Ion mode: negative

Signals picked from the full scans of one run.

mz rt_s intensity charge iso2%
152.990 51 1.9e2 - -
517.128 51 1.6e2 - -
170.999 51 1.4e2 - -
322.923 51 8.1e1 - -
367.095 52 3.2e2 - -
165.034 52 1.9e2 - -
129.014 52 7.0e1 - -
285.918 52 4.4e1 - -
565.030 53 1.5e3 1 7
245.035 53 4.4e2 - -
535.021 53 2.4e2 - -
288.918 53 6.1e1 - -
549.037 54 2.0e2 - -
606.058 55 7.5e2 1 -
486.983 55 1.8e2 - -
342.103 56 7.5e2 - -
343.111 56 2.2e2 - -
483.989 56 1.7e2 - -
468.978 56 1.3e2 - -
466.980 56 1.0e2 - -
485.990 56 9.8e1 - -
911.021 57 7.0e2 - -
913.026 57 3.4e2 - -
600.997 57 2.0e2 - -
596.995 57 1.6e2 - -
605.003 57 1.5e2 - -
1368.017 57 1.2e2 - -
928.986 57 7.6e1 - -
1028.955 57 7.4e1 - -
491.979 57 5.3e1 - -
341.098 58 8.5e2 - -
133.007 58 4.9e2 - -
602.996 58 2.8e2 1 -
216.897 58 2.4e2 - -
608.003 58 1.2e2 - -
611.969 58 8.2e1 - -
571.953 58 8.1e1 - -
100.964 59 2.9e2 - -
114.999 59 2.9e2 - -
196.966 59 1.4e2 - -
